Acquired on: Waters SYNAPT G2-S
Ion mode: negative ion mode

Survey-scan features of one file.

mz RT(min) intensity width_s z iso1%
333.631 4.55 3.0e2 21 - -
299.184 4.55 3.0e2 8 - -
198.113 4.56 3.1e3 6 1 9
336.142 4.56 2.9e3 6 - -
243.123 4.56 1.7e3 10 - -
624.147 4.56 1.5e3 5 - -
368.079 4.56 1.5e3 5 - -
404.076 4.56 1.4e3 5 - -
155.108 4.56 1.3e3 5 - -
224.047 4.56 1.1e3 18 - -
502.035 4.56 9.5e2 5 - -
508.052 4.56 8.4e2 5 - -
201.113 4.56 6.6e2 7 - -
323.080 4.56 4.9e2 6 - -
413.077 4.56 4.8e2 6 - -
403.197 4.56 3.3e2 18 - -
218.978 4.56 3.1e2 17 - -
420.038 4.56 3.0e2 5 - -
387.164 4.58 4.0e3 6 1 19
551.267 4.58 1.5e3 6 - -
262.111 4.58 1.2e3 17 1 16
433.111 4.58 9.5e2 5 - -
403.159 4.58 8.9e2 7 1 25
427.195 4.58 8.0e2 10 - -
509.221 4.58 6.3e2 7 - -
508.218 4.58 5.6e2 9 - -
419.033 4.58 5.5e2 6 - -
206.155 4.58 5.1e2 5 - -
334.132 4.58 4.3e2 21 - -
208.052 4.58 4.2e2 25 - -
453.958 4.58 3.6e2 13 - -
507.109 4.58 3.3e2 9 - -
383.169 4.61 4.0e3 6 1 16
477.255 4.61 3.4e3 5 1 16
431.189 4.61 2.1e3 6 - -
351.016 4.61 2.0e3 27 1 18
171.103 4.61 1.2e3 6 - -
319.137 4.61 1.1e3 6 - -
378.154 4.61 3.4e2 7 - -
339.034 4.61 3.1e2 7 - -
505.095 4.63 3.2e3 6 - -
142.124 4.63 2.9e3 5 - -
329.066 4.63 1.6e3 5 - -
254.101 4.63 1.4e3 6 - -
286.038 4.63 1.2e3 5 - -
542.108 4.63 1.1e3 5 - -
267.123 4.63 7.0e2 11 - -
533.187 4.63 5.6e2 4 - -
510.147 4.63 4.8e2 6 - -
426.144 4.63 4.6e2 7 - -
346.954 4.63 4.3e2 6 - -
399.163 4.63 3.7e2 8 - -
603.061 4.63 3.6e2 7 - -
435.220 4.64 3.6e3 6 1 21
365.032 4.64 2.1e3 16 1 22
316.070 4.64 1.1e3 6 - -
419.992 4.64 8.6e2 4 - -
368.031 4.64 8.4e2 8 - -
285.075 4.64 7.4e2 19 1 23
215.002 4.64 6.0e2 20 - -
295.131 4.64 5.0e2 6 - -
397.150 4.64 4.2e2 7 - -
395.162 4.66 2.6e3 5 1 23
517.093 4.66 3.9e2 12 - -
271.060 4.66 3.8e2 24 - -
347.205 4.66 3.2e2 16 - -
254.139 4.68 2.4e3 5 1 16
285.169 4.68 1.2e3 5 - -
465.193 4.68 9.9e2 5 - -
461.201 4.68 5.3e2 4 - -
359.169 4.68 4.3e2 7 - -
429.204 4.68 3.0e2 17 - -
425.178 4.68 3.0e2 7 - -
433.205 4.70 1.6e3 7 - -
263.128 4.71 4.9e3 5 1 17
419.096 4.71 2.6e3 5 1 21
219.138 4.71 1.9e3 5 - -
252.043 4.71 3.1e2 15 - -
475.085 4.73 1.2e3 7 1 14
661.138 4.73 1.1e3 4 1 38
247.058 4.73 9.3e2 5 - -
137.097 4.73 9.3e2 6 - -
331.115 4.73 7.6e2 4 - -
612.196 4.73 6.1e2 11 1 45
683.122 4.73 4.7e2 4 - -
290.105 4.73 3.6e2 9 - -
577.115 4.73 3.1e2 18 - -
514.231 4.75 2.4e3 9 1 23
243.102 4.75 2.2e3 5 - -
389.143 4.75 1.8e3 6 1 19
282.134 4.75 1.2e3 6 - -
199.097 4.75 1.1e3 6 - -
184.098 4.75 8.6e2 7 - -
217.123 4.75 7.6e2 5 - -
181.087 4.75 6.4e2 4 - -
329.100 4.75 6.1e2 5 - -
291.090 4.75 4.9e2 24 - -
135.045 4.75 4.2e2 6 - -
228.079 4.75 3.9e2 5 - -
385.111 4.75 3.8e2 6 - -
